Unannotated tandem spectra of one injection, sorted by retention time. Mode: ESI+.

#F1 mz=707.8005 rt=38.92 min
59.050:63 73.028:45 81.031:83 87.044:30 87.080:54 89.060:66 99.080:75 101.060:42 103.076:95 115.075:63 117.091:100 157.124:32 375.236:48 387.237:32 389.251:58 415.265:40 433.277:82 447.294:51 475.303:33 477.304:44 491.321:70 505.333:55 535.345:48 549.361:85 563.377:45 579.371:33 593.389:70 607.404:83 621.419:44 642.425:40 642.928:39 651.430:71 665.447:47 679.463:40 695.455:49 707.803:35

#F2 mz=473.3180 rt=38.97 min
71.085:21 101.071:30 135.004:82 144.998:15 158.964:17 198.956:14 198.998:20 203.028:14 203.068:18 205.045:19 205.099:25 210.959:13 226.953:24 231.058:13 233.075:26 241.042:15 245.046:19 247.129:17 249.069:100 250.075:15 261.145:17 270.976:28 277.949:16 295.207:15 301.080:16 339.186:16 343.132:15 357.148:20 376.294:15 389.226:19 395.289:16 460.386:17 470.395:25 470.478:29 471.336:80 471.372:43

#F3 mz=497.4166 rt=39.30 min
89.059:1 90.977:31 133.086:1 162.128:3 176.143:6 177.147:4 190.159:4 191.163:1 204.175:9 205.178:2 218.190:13 219.196:2 226.952:4 242.154:5 247.230:3 248.236:1 252.184:1 264.270:1 269.208:1 299.189:1 360.324:5 368.295:7 369.298:3 370.292:2 373.234:1 381.423:1 382.297:1 429.334:3 458.340:8 459.344:1 494.472:2 494.567:8 495.373:1 495.402:6 495.570:3 497.418:100

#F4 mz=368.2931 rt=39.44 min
80.949:2 98.984:2 101.042:3 112.111:5 115.078:2 121.087:3 148.985:2 159.042:8 171.992:2 181.095:2 189.018:2 195.000:2 195.200:2 203.073:13 204.074:2 227.046:2 228.230:2 229.083:2 237.035:3 242.152:10 255.057:3 279.098:2 281.250:2 281.304:2 282.186:8 283.193:13 284.293:2 286.305:2 297.212:4 299.130:2 300.141:2 301.142:3 312.323:3 321.232:2 327.236:3 368.296:100

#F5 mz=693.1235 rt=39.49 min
81.031:100 87.044:57 89.060:51 99.080:31 101.060:50 103.075:75 106.951:37 107.967:44 115.075:58 117.092:85 133.087:39 219.160:38 227.127:31 233.175:49 361.222:37 387.237:49 419.262:41 431.260:31 433.278:75 447.294:34 448.297:30 491.319:62 505.336:34 549.361:74 563.375:31 593.390:33 605.516:74 606.516:57 607.405:67 608.404:32 621.416:33 631.530:83 651.433:43 665.448:41 690.474:68 690.975:32

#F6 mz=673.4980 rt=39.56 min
81.031:2 90.977:11 99.081:1 103.075:1 115.076:1 117.092:1 335.257:1 389.252:1 433.280:2 447.294:1 491.320:1 549.362:1 605.513:100 606.516:41 607.520:10 608.523:1 665.445:1

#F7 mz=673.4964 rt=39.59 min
81.031:2 89.060:1 90.977:11 115.076:1 117.091:2 313.275:1 327.290:2 349.272:1 389.250:1 433.278:1 447.294:1 491.319:2 505.336:1 545.384:1 563.379:1 593.389:1 605.513:100 606.516:41 607.519:9 608.519:1 651.427:1

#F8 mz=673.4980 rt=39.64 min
59.049:1 81.031:2 87.044:2 89.060:1 90.977:10 99.080:2 103.075:2 115.075:1 117.091:2 313.274:1 327.291:1 335.255:2 349.272:1 389.252:1 433.278:2 447.293:1 491.322:1 505.332:1 545.380:2 549.360:1 563.377:1 593.388:1 605.513:100 606.516:40 607.406:1 607.520:11 608.521:1 665.445:1

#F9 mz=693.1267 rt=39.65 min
59.049:71 73.028:35 81.031:61 89.059:30 97.065:42 101.059:52 103.076:69 107.966:32 115.076:60 117.091:93 361.219:28 375.235:64 387.237:36 389.251:31 417.265:29 431.263:39 433.277:68 445.279:44 447.293:45 477.305:38 491.319:67 503.321:35 505.334:37 535.346:32 549.361:87 563.375:57 593.387:49 605.389:28 605.513:48 607.405:56 621.416:33 631.526:71 651.429:54 665.446:34 690.473:71 690.976:100

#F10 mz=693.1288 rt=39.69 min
59.049:64 73.029:48 81.032:100 87.044:51 87.081:39 89.060:52 99.080:56 101.097:35 103.076:87 115.075:72 117.091:88 161.118:51 208.137:49 237.159:35 375.238:38 387.238:38 389.251:50 419.262:38 433.277:69 447.292:41 491.319:54 505.337:53 535.348:45 549.361:74 563.375:46 605.512:62 606.516:35 607.403:51 631.528:92 651.427:50 652.436:39 665.443:56 690.473:74 690.974:45 691.505:34 691.550:34

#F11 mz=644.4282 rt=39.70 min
59.049:100 73.029:38 81.031:41 85.065:55 87.044:51 87.081:38 89.060:52 99.081:75 101.060:67 103.077:34 117.091:69 133.086:34 173.119:30 233.175:44 299.183:49 329.194:31 331.210:41 375.233:30 387.236:33 389.250:77 433.277:50 445.275:35 447.291:34 477.306:34 505.334:77 535.347:32 549.363:59 563.375:40 577.405:56 578.412:34 593.385:30 607.401:46 608.406:37 642.424:71 642.596:35 642.926:45

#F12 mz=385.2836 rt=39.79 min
73.065:22 88.997:23 90.979:33 91.053:100 119.001:18 134.011:15 135.004:15 149.016:18 161.018:20 174.073:20 179.977:19 184.977:18 191.101:19 191.999:20 202.990:23 212.063:22 213.011:18 221.920:19 222.004:17 227.959:18 242.899:18 246.034:23 247.090:17 289.125:15 296.332:80 319.006:20 319.147:17 341.189:18 341.239:17 347.254:20 366.134:26 367.165:23 382.301:16 383.242:28 383.439:18

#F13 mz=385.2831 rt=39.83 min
82.064:26 90.977:62 91.053:84 99.082:28 116.032:30 135.006:27 181.019:25 182.021:28 183.023:24 191.006:30 204.984:28 205.023:29 233.047:28 251.052:21 256.131:24 259.917:22 269.249:21 270.011:29 271.151:21 285.170:23 293.094:26 293.148:32 296.332:100 297.331:35 315.179:24 321.173:26 339.124:27 339.169:21 341.195:22 342.193:29 347.316:24 369.205:25 383.213:46 383.275:48 383.312:55 383.442:22

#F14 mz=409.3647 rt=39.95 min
89.079:2 90.978:9 104.992:2 119.010:2 139.916:2 147.009:2 160.033:2 237.105:2 241.140:2 242.118:2 253.232:2 259.051:2 262.074:2 263.944:2 268.018:2 270.981:4 275.127:2 275.933:2 278.175:2 279.152:2 293.096:2 296.201:2 299.222:3 322.250:5 325.140:2 327.230:2 339.015:2 353.136:3 363.302:11 364.308:5 365.315:2 366.229:2 368.298:5 369.306:3 389.177:2 409.367:100

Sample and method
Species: Streptomyces
Instrument: maXis
Preparation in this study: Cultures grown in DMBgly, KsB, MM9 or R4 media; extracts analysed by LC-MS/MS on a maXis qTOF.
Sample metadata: strain: DH12; medium: R4
Data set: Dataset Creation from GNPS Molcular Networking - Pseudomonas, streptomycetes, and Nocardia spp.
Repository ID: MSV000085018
